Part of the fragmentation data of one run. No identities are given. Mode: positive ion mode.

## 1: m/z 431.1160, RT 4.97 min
{"mz_array": [398.1092, 393.2962, 392.8590, 389.1704, 374.3804, 368.9519, 352.2125, 351.2128, 350.8800, 350.0484, 331.7424, 328.9734, 319.1934, 305.2165, 279.7651, 190.0365, 171.9822, 145.0993], "intensity_array": [19.3, 98.5, 19.3, 23.7, 20.9, 24.5, 21.7, 100.0, 30.8, 19.8, 33.2, 19.0, 89.7, 19.3, 20.9, 19.3, 24.5, 37.4]}

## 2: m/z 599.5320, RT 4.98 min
{"mz_array": [591.1985, 588.6605, 496.5004, 477.1033, 471.1679, 438.5033, 433.8672, 432.3711, 412.7797, 344.8319, 329.1820, 283.0073, 263.2368, 155.0966, 109.0976, 107.0840, 95.0843, 93.0689], "intensity_array": [89.5, 26.4, 46.8, 44.7, 52.2, 52.2, 48.1, 29.1, 30.5, 29.8, 71.9, 41.4, 100.0, 29.1, 36.1, 61.0, 28.5, 86.8]}

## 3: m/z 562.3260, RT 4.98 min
{"mz_array": [546.2893, 545.3156, 545.2864, 544.3392, 544.2960, 503.2334, 490.2586, 489.2682, 488.2718, 486.2461, 485.3921, 484.0299, 441.7928, 441.2166, 390.2805, 385.1771, 379.0354, 374.9119], "intensity_array": [10.7, 19.7, 11.8, 12.6, 100.0, 15.4, 18.9, 12.2, 88.2, 14.1, 12.1, 15.4, 19.8, 11.5, 13.5, 14.6, 17.9, 15.8]}

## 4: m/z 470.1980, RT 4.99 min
{"mz_array": [454.1927, 454.1677, 453.1754, 451.1223, 431.2480, 429.1157, 425.1773, 410.1561, 409.1497, 389.0605, 346.7198, 346.0286, 345.3109, 344.7280, 261.1458, 237.0771, 229.1463, 155.0705], "intensity_array": [7.3, 16.5, 100.0, 5.1, 5.5, 7.1, 5.1, 21.7, 10.4, 6.2, 6.3, 9.2, 5.0, 8.3, 4.9, 14.3, 7.4, 20.0]}

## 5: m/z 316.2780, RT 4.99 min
{"mz_array": [279.0949, 257.0258, 247.9220, 236.9099, 234.9131, 233.9028, 233.8530, 229.9057, 227.9071, 219.8620, 206.9159, 201.9185, 189.9124, 188.9042, 177.0519, 172.8571, 162.9203, 161.9189], "intensity_array": [61.6, 32.8, 26.7, 67.6, 28.8, 31.2, 26.6, 30.5, 28.6, 89.5, 81.2, 26.6, 70.2, 57.6, 35.1, 100.0, 26.7, 91.8]}

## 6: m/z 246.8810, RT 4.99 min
{"mz_array": [209.0682, 209.0076, 208.0549, 207.0316, 206.9145, 206.0032, 192.9935, 192.9754, 190.9361, 188.9146, 188.9032, 187.0509, 187.0128, 167.9287, 167.8587, 167.0040, 146.9699, 128.0627], "intensity_array": [24.9, 35.3, 33.0, 28.9, 100.0, 50.4, 33.0, 33.9, 22.0, 42.0, 92.1, 39.3, 27.2, 21.4, 41.6, 53.8, 22.5, 20.8]}

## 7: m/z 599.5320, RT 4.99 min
{"mz_array": [590.0488, 590.0294, 559.4262, 523.8094, 520.1760, 517.1019, 514.1012, 507.7492, 500.2996, 495.6697, 493.1296, 351.8044, 319.1885, 284.0120, 230.2096, 217.1954, 161.1222, 137.1337], "intensity_array": [49.1, 64.1, 61.4, 45.6, 72.4, 55.3, 42.1, 40.4, 64.0, 65.8, 44.7, 44.7, 100.0, 48.2, 50.9, 64.9, 44.7, 42.1]}

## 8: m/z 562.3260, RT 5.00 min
{"mz_array": [562.3223, 547.3199, 545.3559, 545.2924, 544.2988, 501.0325, 490.2853, 490.2674, 489.2767, 488.2973, 488.2728, 486.2353, 474.9872, 459.6545, 437.2324, 337.0652, 323.7559, 223.0010], "intensity_array": [31.1, 8.7, 20.8, 34.4, 76.7, 8.9, 10.4, 9.1, 29.8, 20.7, 100.0, 9.4, 14.2, 8.6, 8.7, 15.9, 11.1, 19.5]}

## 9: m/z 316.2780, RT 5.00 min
{"mz_array": [300.2864, 279.1028, 279.0920, 275.1197, 236.9140, 236.8368, 234.9087, 229.9014, 215.8417, 206.9155, 193.0188, 192.9148, 190.9023, 189.9688, 189.9070, 186.9091, 161.9183, 106.0857], "intensity_array": [30.3, 34.8, 70.0, 44.4, 100.0, 22.0, 89.2, 33.0, 20.6, 41.3, 19.8, 27.4, 20.1, 20.2, 20.6, 30.3, 34.3, 22.8]}

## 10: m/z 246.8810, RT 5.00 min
{"mz_array": [208.0995, 206.9257, 206.9097, 206.8885, 206.1841, 206.0084, 191.0162, 188.9045, 187.9910, 177.1159, 167.8549, 165.9891, 165.8618, 164.9015, 164.0356, 144.9904, 144.9179, 142.9241], "intensity_array": [9.0, 15.8, 26.6, 12.5, 9.6, 16.7, 9.0, 100.0, 21.9, 14.1, 38.9, 23.2, 23.8, 12.5, 9.6, 9.0, 26.7, 9.3]}

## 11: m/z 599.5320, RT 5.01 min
{"mz_array": [559.1714, 526.0488, 494.0941, 464.0206, 460.8775, 439.4760, 390.3934, 387.8065, 382.9431, 365.1599, 319.2586, 316.9144, 314.8659, 313.1600, 263.2376, 105.0683, 95.0853, 94.0745], "intensity_array": [45.1, 49.4, 46.2, 61.5, 78.0, 45.1, 71.4, 60.5, 52.8, 54.9, 56.0, 54.9, 73.6, 41.8, 70.7, 68.0, 100.0, 65.9]}

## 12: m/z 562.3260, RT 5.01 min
{"mz_array": [547.3361, 547.0632, 545.3089, 545.2901, 544.2981, 526.2888, 498.6852, 490.2935, 489.2659, 488.2727, 485.2243, 454.0102, 441.7945, 407.2683, 291.7779, 222.9929, 161.1339, 147.1138], "intensity_array": [19.1, 10.2, 18.0, 13.5, 83.1, 11.4, 9.0, 8.7, 21.4, 100.0, 41.4, 9.5, 11.8, 11.4, 9.0, 10.4, 9.0, 8.5]}

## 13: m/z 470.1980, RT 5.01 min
{"mz_array": [467.1703, 453.1737, 430.2643, 427.1893, 426.0992, 409.1499, 409.1326, 405.1632, 389.0009, 378.1382, 368.7516, 351.7715, 344.7130, 320.7907, 317.7961, 282.1024, 237.0734, 193.0504], "intensity_array": [17.1, 100.0, 22.9, 28.0, 17.1, 20.7, 28.9, 26.0, 17.9, 17.1, 17.9, 31.1, 21.9, 22.5, 65.6, 24.9, 30.7, 21.4]}

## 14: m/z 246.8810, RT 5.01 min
{"mz_array": [225.0370, 209.0510, 208.0240, 207.0177, 206.9188, 206.0024, 201.0404, 197.0321, 192.9806, 188.9013, 188.0523, 186.0907, 180.0657, 167.8601, 166.9877, 165.8628, 164.8959, 144.9097], "intensity_array": [24.8, 16.7, 17.6, 38.3, 89.9, 39.0, 13.8, 16.2, 13.8, 100.0, 18.1, 14.8, 24.3, 36.6, 14.8, 18.1, 20.0, 21.8]}

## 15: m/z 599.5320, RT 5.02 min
{"mz_array": [540.9454, 525.4697, 480.0495, 471.7827, 457.0405, 452.7824, 445.6879, 444.4262, 394.4044, 302.2946, 297.2490, 296.9739, 270.0404, 245.2324, 189.1476, 175.1454, 123.1191, 91.0492], "intensity_array": [60.4, 69.8, 46.5, 72.1, 55.8, 65.1, 48.8, 77.9, 46.5, 84.9, 60.4, 100.0, 46.5, 66.1, 48.8, 62.8, 56.9, 70.9]}

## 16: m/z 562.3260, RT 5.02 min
{"mz_array": [547.3230, 546.3058, 545.3127, 545.2951, 544.2921, 518.0448, 490.2662, 488.2671, 486.2562, 454.7424, 441.8014, 423.1362, 405.7537, 401.7498, 379.7975, 343.3778, 341.9908, 282.0587], "intensity_array": [10.5, 28.4, 32.8, 13.0, 100.0, 9.2, 12.4, 64.0, 15.6, 10.1, 9.1, 9.2, 11.9, 18.1, 9.9, 9.6, 10.7, 10.3]}

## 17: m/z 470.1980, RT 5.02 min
{"mz_array": [454.1888, 453.1760, 429.1251, 381.1643, 376.8004, 343.9740, 343.3106, 342.7535, 341.8546, 334.1890, 318.8036, 314.3312, 310.2784, 303.0237, 298.1881, 281.1078, 281.0937, 184.0753], "intensity_array": [23.6, 100.0, 32.8, 31.8, 26.2, 31.3, 42.6, 30.8, 25.7, 21.0, 26.2, 21.0, 50.8, 51.3, 22.1, 27.0, 27.3, 23.1]}

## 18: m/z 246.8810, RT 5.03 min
{"mz_array": [230.1425, 229.1034, 206.9135, 206.0047, 202.9576, 202.0639, 192.9845, 191.0082, 188.9063, 187.1017, 167.8629, 166.9998, 166.9554, 157.0245, 156.0732, 144.9132, 134.9812, 60.9282], "intensity_array": [11.8, 19.2, 65.5, 36.1, 22.7, 15.3, 23.1, 13.6, 100.0, 22.4, 26.3, 11.7, 21.6, 23.9, 12.9, 47.9, 11.0, 19.2]}

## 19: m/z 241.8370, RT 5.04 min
{"mz_array": [229.0779, 216.0719, 206.0407, 201.0484, 200.2017, 199.0213, 184.9056, 184.0144, 183.9357, 173.0165, 161.9851, 160.9530, 160.9238, 160.9108, 141.0672, 132.9558, 130.1586, 95.0821], "intensity_array": [17.8, 17.8, 24.0, 22.4, 35.6, 26.3, 30.2, 41.8, 21.7, 26.9, 16.2, 36.3, 19.5, 100.0, 24.0, 21.7, 22.3, 17.0]}

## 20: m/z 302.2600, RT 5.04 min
{"mz_array": [261.8969, 260.8806, 256.2701, 223.8680, 221.9580, 221.8821, 217.8603, 216.8638, 210.8950, 199.8593, 190.9145, 180.9194, 176.9901, 172.8797, 172.8639, 137.9559, 120.1397, 120.0657], "intensity_array": [22.3, 99.9, 34.5, 46.8, 25.6, 22.3, 38.9, 24.5, 23.4, 22.3, 32.8, 22.8, 27.8, 34.4, 100.0, 25.0, 20.6, 74.0]}

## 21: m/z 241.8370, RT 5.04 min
{"mz_array": [225.0636, 223.1607, 201.0438, 200.0842, 199.9238, 186.9126, 176.0459, 162.9458, 160.9552, 160.9108, 155.0644, 149.1001, 144.9190, 142.9072, 130.1574, 125.9031, 109.0644, 90.9893], "intensity_array": [29.8, 34.1, 31.9, 34.1, 29.8, 34.1, 61.7, 34.1, 41.5, 100.0, 68.1, 38.3, 28.7, 55.4, 41.5, 26.6, 38.3, 33.0]}

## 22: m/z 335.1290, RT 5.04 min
{"mz_array": [273.1264, 255.8329, 255.1177, 254.8260, 253.8361, 253.8160, 252.8293, 251.1517, 240.0550, 230.8794, 219.8597, 217.8607, 202.1100, 199.0064, 172.8636, 170.9833, 169.1054, 147.0186], "intensity_array": [37.4, 65.6, 49.8, 42.8, 100.0, 68.5, 72.4, 29.6, 48.3, 41.3, 75.2, 42.0, 43.2, 35.8, 66.1, 42.9, 42.0, 29.6]}

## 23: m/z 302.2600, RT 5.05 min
{"mz_array": [264.9441, 262.8607, 256.2612, 241.0702, 221.9289, 218.9887, 217.8565, 206.9153, 205.9100, 185.9309, 185.0389, 183.9245, 176.8580, 172.8627, 172.8502, 128.8710, 120.0633, 88.0209], "intensity_array": [21.5, 21.5, 100.0, 43.7, 32.0, 24.4, 42.1, 32.5, 24.9, 21.0, 24.9, 24.4, 33.5, 94.9, 20.8, 39.2, 42.1, 50.6]}

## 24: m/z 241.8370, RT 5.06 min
{"mz_array": [227.0999, 223.0918, 219.9502, 201.9431, 201.9305, 199.9255, 173.1227, 171.0027, 161.9076, 161.1392, 160.9287, 160.9130, 159.0270, 155.0652, 144.9361, 142.9063, 141.9601, 126.9443], "intensity_array": [28.0, 22.9, 36.2, 27.0, 22.3, 19.1, 17.0, 25.8, 28.8, 29.5, 22.9, 100.0, 43.5, 28.0, 32.5, 24.4, 17.7, 75.3]}

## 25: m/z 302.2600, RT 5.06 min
{"mz_array": [264.0268, 263.3111, 258.8735, 245.1487, 222.8701, 219.9067, 218.8645, 217.8608, 211.9367, 190.8626, 175.0888, 173.8668, 173.0803, 172.8611, 161.9140, 135.9765, 120.0633, 88.0143], "intensity_array": [31.8, 24.8, 18.2, 20.6, 27.2, 21.0, 91.2, 18.2, 19.0, 36.6, 20.6, 34.1, 20.2, 100.0, 44.6, 32.6, 24.8, 46.9]}

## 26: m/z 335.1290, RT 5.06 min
{"mz_array": [321.1611, 319.2434, 319.1487, 301.1640, 293.8572, 293.0539, 258.1697, 257.0497, 255.8284, 253.8349, 252.8212, 246.9620, 217.8566, 196.9186, 188.8992, 173.8673, 172.8640, 128.9617], "intensity_array": [27.2, 33.3, 27.2, 46.3, 33.4, 42.2, 23.2, 25.9, 32.0, 25.2, 39.5, 23.2, 100.0, 27.9, 38.1, 26.2, 24.5, 47.7]}

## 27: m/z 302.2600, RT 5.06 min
{"mz_array": [287.1051, 275.0797, 261.0728, 247.0597, 234.8735, 222.9618, 222.8700, 221.8918, 220.8590, 217.8602, 205.9041, 204.9527, 202.8726, 172.8610, 151.9212, 128.8713, 120.0574, 75.0625], "intensity_array": [35.7, 22.0, 31.3, 38.5, 31.3, 22.0, 22.5, 43.4, 34.6, 33.0, 28.0, 50.0, 27.5, 100.0, 22.5, 22.5, 31.3, 35.7]}

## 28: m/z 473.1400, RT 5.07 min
{"mz_array": [473.1429, 459.2662, 431.1216, 430.1233, 429.1151, 394.1182, 393.9484, 386.0931, 385.0924, 352.8091, 341.0715, 341.0578, 307.1093, 297.0362, 290.7897, 254.1401, 149.0223, 121.0277], "intensity_array": [100.0, 3.8, 5.3, 17.7, 78.0, 3.9, 7.5, 7.4, 43.1, 7.0, 10.4, 16.1, 8.3, 7.5, 4.2, 4.3, 14.6, 4.3]}

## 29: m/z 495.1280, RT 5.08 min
{"mz_array": [479.3898, 455.9077, 436.1609, 435.8137, 414.9380, 391.7464, 369.7567, 363.0698, 332.0207, 315.8264, 308.9972, 299.9608, 297.1287, 292.7989, 289.3184, 206.1125, 184.0681, 102.1424], "intensity_array": [44.8, 57.8, 44.8, 38.8, 59.5, 100.0, 36.6, 42.4, 68.1, 45.7, 39.6, 39.6, 38.8, 53.5, 39.7, 47.4, 43.5, 41.4]}

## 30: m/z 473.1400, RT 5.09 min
{"mz_array": [473.1437, 459.2806, 433.2035, 430.1298, 429.1239, 429.1054, 419.6596, 413.2176, 385.0878, 373.7919, 369.1429, 364.1798, 363.1781, 361.1207, 351.1239, 343.9052, 281.9481, 217.0940], "intensity_array": [100.0, 11.0, 12.4, 22.9, 13.8, 13.2, 12.1, 12.1, 22.5, 13.3, 9.0, 19.8, 9.0, 18.9, 9.5, 24.1, 16.0, 15.3]}

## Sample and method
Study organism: Lecanicillium psalliotae
Instrument: Xevo TQ MS
Strain: H35
Data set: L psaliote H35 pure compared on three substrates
